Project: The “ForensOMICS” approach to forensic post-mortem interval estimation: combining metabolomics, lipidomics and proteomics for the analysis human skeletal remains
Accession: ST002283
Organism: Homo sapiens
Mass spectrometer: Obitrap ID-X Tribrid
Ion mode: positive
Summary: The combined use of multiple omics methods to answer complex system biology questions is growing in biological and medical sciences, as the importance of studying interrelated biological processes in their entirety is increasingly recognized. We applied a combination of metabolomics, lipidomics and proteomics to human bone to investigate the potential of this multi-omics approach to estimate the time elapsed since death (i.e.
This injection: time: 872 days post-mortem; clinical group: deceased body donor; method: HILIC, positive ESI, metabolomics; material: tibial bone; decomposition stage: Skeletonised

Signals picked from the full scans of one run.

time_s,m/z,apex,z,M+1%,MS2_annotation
7,126.0545,7.0e5,-,-,C6H8NO2+
25,130.1585,1.6e6,-,-,
52,130.1586,1.4e6,-,-,
52,126.0545,7.1e5,-,-,C6H8NO2+
65,494.8107,5.7e5,1,17,
84,126.0545,6.2e5,-,-,C6H8NO2+
90,130.1585,1.2e6,-,-,
97,708.5093,6.2e6,1,50,
97,610.1822,1.8e6,1,47,
97,685.4333,8.0e5,1,51,
97,684.2008,7.7e5,-,-,
97,685.2014,5.6e5,1,70,
98,536.1639,1.5e6,1,49,
100,680.4782,1.9e7,1,45,
100,663.4520,1.7e7,1,46,
100,721.5048,1.6e7,1,50,
100,668.5655,6.8e5,1,44,
100,653.5447,5.9e5,-,-,
100,601.4796,5.8e5,1,44,
101,617.4734,4.7e6,1,39,
101,615.4567,2.7e6,1,37,
101,538.4663,2.6e6,1,30,
101,582.4925,2.6e6,-,-,
101,494.4406,2.4e6,1,29,
101,654.5497,1.9e6,1,38,
101,626.5191,1.6e6,-,-,
101,698.5759,1.4e6,1,38,
101,742.6024,1.3e6,1,49,
101,450.4145,1.2e6,1,30,
101,566.4977,1.1e6,-,-,
101,561.4858,1.1e6,1,38,C36H65O4+
101,610.5243,1.0e6,1,35,
101,756.6177,8.1e5,1,45,
101,786.6283,8.1e5,1,63,
101,433.3879,8.0e5,-,-,
101,674.4607,8.0e5,1,41,
101,455.3705,7.6e5,-,-,
101,712.5915,7.6e5,1,52,
101,800.6436,6.9e5,1,44,
101,492.3227,6.4e5,1,29,
101,352.3568,6.3e5,-,-,
101,594.5064,5.9e5,-,-,
101,499.3961,5.7e5,-,-,
102,173.4618,8.8e5,-,-,
103,502.3153,1.3e7,-,-,
103,612.5177,7.5e6,1,37,C36H70NO6+
103,577.4808,6.4e6,1,39,
103,543.3413,5.5e6,1,35,
103,575.4652,5.1e6,1,38,C36H63O5+
103,610.5021,4.1e6,1,40,C36H68NO6+
103,508.4558,3.7e6,1,30,
103,592.4917,2.6e6,1,24,
103,651.4714,2.6e6,1,50,
103,436.3988,2.5e6,1,18,
103,584.4868,2.2e6,1,55,
103,464.4299,2.1e6,1,41,
103,549.4499,1.9e6,1,34,
103,339.3444,1.6e6,-,-,
103,628.5123,1.6e6,-,-,
103,670.5446,1.5e6,1,40,
103,507.2703,1.5e6,-,-,
103,644.5069,1.4e6,1,40,
103,375.3465,1.4e6,1,26,
103,419.3725,1.3e6,1,30,
103,392.3731,1.2e6,1,28,
103,643.4953,1.2e6,-,-,
103,420.4041,1.2e6,1,32,
103,466.4092,1.2e6,1,37,
103,669.4817,1.1e6,1,43,
103,633.4673,1.1e6,1,47,
103,422.3833,1.0e6,-,-,
103,510.4350,1.0e6,1,27,
103,583.4960,9.8e5,-,-,
103,574.4528,9.0e5,-,-,
103,361.3305,8.5e5,-,-,
103,625.4850,7.9e5,-,-,
103,405.3568,7.7e5,-,-,
103,714.5706,7.3e5,1,60,
103,337.2000,7.0e5,-,-,
103,600.4813,7.0e5,-,-,
103,627.5233,6.8e5,-,-,
103,403.3776,6.3e5,-,-,
103,647.4475,6.3e5,-,-,
103,632.4558,6.2e5,-,-,
103,902.6742,6.0e5,1,46,
103,858.6478,5.9e5,-,-,
103,317.2677,5.9e5,-,-,
103,447.4036,5.7e5,-,-,
103,990.7264,5.6e5,-,-,
103,267.1711,2.5e6,1,14,
103,211.1086,7.2e5,-,-,
105,295.2259,8.2e7,1,20,C18H31O3+
105,277.2154,5.5e7,1,20,C18H29O2+
105,279.2310,2.3e7,1,20,C18H31O2+
105,317.2079,2.0e7,1,20,
105,485.2887,1.3e7,1,34,C29H41O6+
105,330.2630,7.0e6,1,19,
105,640.5342,6.7e6,1,38,
105,338.3408,6.6e6,-,-,FA 22:1 amide; C22H43NO [M+H]+
105,596.5079,6.2e6,1,41,
105,319.2238,5.8e6,-,-,
105,552.4818,4.4e6,1,35,
105,568.4767,4.4e6,1,32,
105,503.3186,4.2e6,1,16,
105,524.4506,4.1e6,1,36,
105,480.4248,3.3e6,1,34,
105,626.4968,2.8e6,1,36,C36H68NO7+
105,394.3521,2.3e6,1,19,
105,642.4919,2.1e6,-,-,C36H68NO8+
105,573.4499,2.0e6,-,-,
105,299.2571,1.8e6,1,22,
105,624.4814,1.8e6,-,-,C36H66NO7+
105,333.2029,1.7e6,1,26,
105,377.3258,1.6e6,-,-,
105,179.1424,1.6e6,-,-,
105,589.4442,1.5e6,-,-,
105,396.3103,1.4e6,-,-,
105,398.3622,1.4e6,-,-,
105,323.2572,1.3e6,-,-,
105,608.4870,1.3e6,-,-,
105,353.2793,1.3e6,-,-,
105,340.2839,1.2e6,1,22,
105,259.2049,1.2e6,-,-,C18H27O+
105,333.2989,1.1e6,-,-,
105,611.4270,1.1e6,-,-,
105,321.2413,1.1e6,-,-,
105,593.4752,1.1e6,1,45,
105,496.4197,1.1e6,-,-,
105,452.3938,1.1e6,1,33,
105,344.2425,1.1e6,-,-,
105,631.4524,1.0e6,-,-,
105,399.3078,9.9e5,-,-,
105,613.4424,9.6e5,-,-,
105,261.2204,9.3e5,-,-,
105,595.4913,9.3e5,-,-,
105,468.3674,9.2e5,-,-,
105,530.3462,9.2e5,-,-,
105,412.3417,9.1e5,-,-,
105,614.4458,8.9e5,-,-,
105,241.1944,8.9e5,-,-,
105,305.2466,8.7e5,-,-,
105,441.3545,8.7e5,-,-,
105,590.4762,8.5e5,-,-,
105,513.4120,8.3e5,-,-,
105,629.4372,8.3e5,1,43,
105,183.1374,8.2e5,-,-,
105,303.2310,7.8e5,-,-,
105,376.2841,7.8e5,-,-,
105,349.1979,7.5e5,-,-,
105,336.3251,7.3e5,-,-,
105,249.2205,7.3e5,-,-,
105,471.3663,7.0e5,-,-,
105,629.5164,6.9e5,-,-,
105,555.4392,6.8e5,-,-,
105,251.2362,6.7e5,-,-,
105,333.1820,6.7e5,-,-,
105,171.1010,6.7e5,-,-,
105,384.3470,6.7e5,-,-,
105,554.4610,6.6e5,-,-,
105,408.3676,6.6e5,-,-,
105,189.1115,6.3e5,-,-,
105,557.4371,6.1e5,-,-,
105,383.3149,5.9e5,-,-,
105,133.1008,5.9e5,-,-,
105,702.4980,5.9e5,2,61,
105,592.4331,5.8e5,2,80,
105,410.3259,5.8e5,-,-,
105,622.4660,5.8e5,-,-,
105,466.3518,5.7e5,-,-,
105,636.4574,5.7e5,2,97,
105,352.3202,5.7e5,-,-,
105,564.4610,5.6e5,-,-,
105,438.3781,3.1e6,1,28,
105,382.3312,2.9e6,1,33,
105,640.4764,1.3e6,1,53,
105,368.3156,1.1e6,1,31,
105,350.3258,9.7e5,-,-,
105,342.2996,8.7e5,-,-,C20H40NO3+
105,547.4343,8.4e5,-,-,
105,380.3368,8.3e5,-,-,
105,658.4723,7.3e5,-,-,
105,363.3099,6.9e5,-,-,
106,557.4548,1.2e6,1,29,
107,283.2622,2.8e6,1,19,
107,173.4596,1.4e6,-,-,
107,424.3627,1.2e6,-,-,
107,559.4702,1.1e6,1,43,
107,307.2469,6.5e5,-,-,
107,265.2517,1.1e6,-,-,
107,561.4854,7.2e5,1,40,
107,155.1061,7.1e5,-,-,
107,197.1166,6.7e5,-,-,
108,308.2211,1.4e7,1,20,C18H30NO3+
108,728.5865,9.3e6,1,39,
108,684.5602,7.1e6,1,42,
108,656.5292,5.5e6,1,38,
108,328.2837,4.3e6,1,20,C19H38NO3+
108,526.4300,3.9e6,1,28,
108,612.5030,3.9e6,1,37,
108,482.4041,3.5e6,1,27,
108,512.4144,2.2e6,-,-,
108,310.2731,2.0e6,1,17,
108,306.2054,2.0e6,-,-,
108,394.3310,1.8e6,1,27,
108,591.4599,1.8e6,1,41,
108,354.2996,1.8e6,1,27,
108,468.3885,1.7e6,1,28,
108,312.2524,1.4e6,-,-,
108,442.3155,1.2e6,-,-,
108,314.2680,1.1e6,-,-,
108,609.4701,8.8e5,1,49,
108,294.2137,8.2e5,-,-,
108,540.4458,7.9e5,-,-,
108,645.4902,7.9e5,-,-,
108,428.3363,7.3e5,-,-,
108,346.2581,7.0e5,-,-,
108,429.3181,7.0e5,-,-,
108,350.2661,5.8e5,-,-,
108,601.4657,5.7e5,-,-,
108,297.2415,1.3e7,1,19,
108,816.6384,1.1e7,1,51,
108,772.6124,1.1e7,1,46,
108,788.6072,7.4e6,1,41,
108,744.5814,7.3e6,1,39,
108,335.2185,6.9e6,1,20,C18H32NaO4+
108,700.5552,6.2e6,1,42,
108,861.6675,5.9e6,-,-,
108,337.2343,4.0e6,1,18,
108,570.4560,3.1e6,1,33,
108,310.2367,2.6e6,1,20,
108,315.2520,2.2e6,-,-,
108,821.5939,2.0e6,-,-,
108,865.6195,1.8e6,1,43,
108,380.3155,1.8e6,1,27,
108,777.5679,1.7e6,1,52,
108,909.6458,1.4e6,1,51,
108,733.5425,1.4e6,1,34,
108,487.3595,1.4e6,1,47,
108,997.6984,1.3e6,-,-,
108,705.5108,1.3e6,-,-,
108,443.3340,1.2e6,-,-,
108,689.5166,1.1e6,-,-,
108,531.3854,1.1e6,1,37,
108,749.5366,1.1e6,-,-,
108,356.2789,9.8e5,-,-,
108,607.4548,9.7e5,1,47,
108,575.4113,9.5e5,-,-,
108,617.4581,9.2e5,-,-,
108,661.4845,8.4e5,-,-,
108,414.3208,7.9e5,-,-,
108,366.2999,7.0e5,-,-,
108,881.6110,6.9e5,-,-,
108,437.3253,6.9e5,-,-,
108,604.4555,6.8e5,-,-,
108,605.4390,6.6e5,1,60,
108,837.5875,6.5e5,-,-,
108,611.4849,6.4e5,-,-,
108,590.4471,6.3e5,-,-,
108,954.6755,6.1e5,-,-,
108,290.2106,5.7e5,-,-,
108,584.4712,5.6e5,-,-,
108,482.3468,5.6e5,-,-,
109,300.2522,6.6e5,-,-,
110,860.6641,1.1e7,-,-,
110,614.4820,2.7e6,1,32,
110,556.4405,1.7e6,-,-,
110,600.4668,1.2e6,-,-,
110,307.1887,5.5e5,-,-,
110,904.6903,1.1e7,1,53,
110,322.2003,8.8e6,1,17,C18H28NO4+
110,832.6332,6.5e6,1,47,
110,342.2632,3.1e6,1,25,C19H36NO4+
110,395.3626,3.1e6,1,18,
110,658.5085,2.0e6,1,28,
110,862.6704,1.7e6,1,22,
110,412.3052,1.6e6,-,-,
110,702.5339,1.4e6,1,33,
110,324.2523,1.2e6,-,-,
110,286.2367,1.0e6,-,-,
110,304.1898,1.0e6,-,-,
110,426.3208,1.0e6,1,26,C24H44NO5+
110,364.2457,9.0e5,-,-,
110,410.2895,9.0e5,-,-,
110,326.2680,8.9e5,-,-,C19H36NO3+
110,307.2371,8.7e5,-,-,
110,644.4943,8.0e5,-,-,
110,428.2997,7.6e5,-,-,
110,345.2427,7.3e5,1,30,
110,350.2319,6.6e5,-,-,
110,467.3356,6.4e5,-,-,
110,502.3730,6.2e5,-,-,
112,329.2471,5.9e5,-,-,
113,483.3756,3.9e6,2,53,
113,327.2310,6.2e5,-,-,
113,992.7430,1.3e7,1,59,
113,505.3887,1.2e7,2,55,
113,948.7168,1.1e7,1,55,
113,920.6856,8.1e6,1,49,
113,876.6591,7.7e6,1,54,
113,681.4925,7.4e6,2,86,
113,703.5058,7.1e6,2,84,
113,725.5188,6.5e6,2,80,
113,659.9814,6.1e6,-,-,
113,964.7117,5.8e6,1,57,
113,645.4641,4.5e6,2,75,
113,623.4508,4.4e6,2,61,
113,660.4829,2.0e6,-,-,
113,317.2677,1.4e6,1,24,
113,272.2212,8.7e5,1,22,
113,746.5605,7.9e5,1,24,
113,688.5186,7.8e5,-,-,
113,269.2103,6.9e5,-,-,
113,428.3151,6.7e5,-,-,
113,430.3306,6.6e5,1,28,
113,339.2516,6.0e5,-,-,
114,527.4013,1.5e7,2,59,
114,299.2571,5.9e6,-,-,C18H35O3+
114,747.5319,4.5e6,2,95,
114,667.4770,3.9e6,2,72,
114,469.3598,2.9e6,2,51,
114,281.2466,1.9e6,1,17,
114,291.1945,1.9e6,-,-,C18H27O3+
114,263.2361,1.7e6,1,23,C18H31O+
114,449.3254,1.1e6,1,18,
114,690.4927,8.2e5,2,45,
114,518.8880,5.9e5,2,51,
114,491.3729,6.5e6,2,52,
115,533.7165,9.2e5,3,98,
116,548.3917,9.4e5,3,109,
116,571.4271,4.1e7,2,67,
116,549.4143,2.5e7,2,60,
116,535.3986,1.9e7,2,66,
116,513.3857,1.4e7,2,60,
116,258.2055,9.8e6,1,12,C14H28NO3+
116,689.4901,4.1e6,2,58,
116,311.2207,4.0e6,-,-,C18H31O4+
116,769.5447,3.9e6,2,92,
116,711.5032,3.9e6,2,65,
116,240.1950,3.5e6,1,12,C14H26NO2+
116,791.5575,3.0e6,2,80,
116,733.5162,2.9e6,2,67,
116,813.5710,2.8e6,2,75,
116,309.2050,2.5e6,-,-,C18H29O4+
116,755.5288,2.2e6,2,78,
116,835.5840,2.0e6,2,67,
116,324.2159,1.7e6,-,-,
116,563.0671,1.6e6,-,-,
116,329.2312,1.3e6,1,23,C18H33O5+
116,314.2314,1.3e6,1,16,
116,301.2153,1.1e6,-,-,
116,300.2605,1.1e6,-,-,
116,394.3309,9.5e5,1,41,
116,328.2473,9.2e5,-,-,
116,362.2531,8.9e5,-,-,
116,392.3156,8.8e5,-,-,
116,367.2089,8.5e5,-,-,
116,229.1427,6.5e5,-,-,
116,280.1890,6.0e5,-,-,
116,312.2156,5.9e5,-,-,
116,386.2533,5.6e5,-,-,
117,593.4402,4.2e7,2,67,
117,777.5416,1.4e6,2,107,
117,857.5964,8.0e5,2,102,
117,563.4015,6.7e5,3,99,
117,799.5551,9.1e5,2,92,
117,584.9269,6.1e5,2,60,
118,615.4531,3.7e7,2,68,
118,557.4114,1.7e7,2,65,
118,292.1897,1.2e6,1,22,C17H26NO3+
118,577.7422,1.0e6,3,79,
118,592.7522,9.5e5,-,-,
118,378.2999,8.0e5,-,-,C23H40NO3+
118,579.4244,1.9e7,2,68,
118,313.2364,1.2e7,1,16,C18H33O4+
118,606.9402,7.8e5,-,-,
118,366.2998,6.7e5,-,-,
119,637.4663,4.3e7,2,69,
119,601.4377,2.2e7,2,69,
119,244.1899,3.9e6,1,19,C13H26NO3+
119,226.1794,2.0e6,1,17,
119,650.9667,9.6e5,-,-,
119,354.2632,8.9e5,1,32,C20H36NO4+
119,628.9541,6.1e5,2,76,
120,288.2160,8.1e5,-,-,C15H30NO4+
120,672.9798,7.8e5,2,71,
120,518.3673,5.9e5,-,-,
121,681.4924,7.2e7,2,73,
121,703.5054,5.8e7,2,77,
121,659.4795,4.7e7,2,73,
121,645.4638,3.8e7,2,73,
121,623.4507,3.4e7,2,64,
121,308.2210,5.7e6,1,19,C18H30NO3+
121,426.2996,1.1e6,1,32,C27H40NO3+
121,428.3149,9.9e5,1,36,C27H41NO3 [M+H]+
121,251.1844,7.6e5,-,-,
121,325.2729,7.2e5,-,-,
121,361.2940,6.4e5,-,-,
122,372.2377,9.2e5,-,-,
122,587.4227,8.2e5,2,59,
122,340.2475,8.1e5,1,25,C19H34NO4+
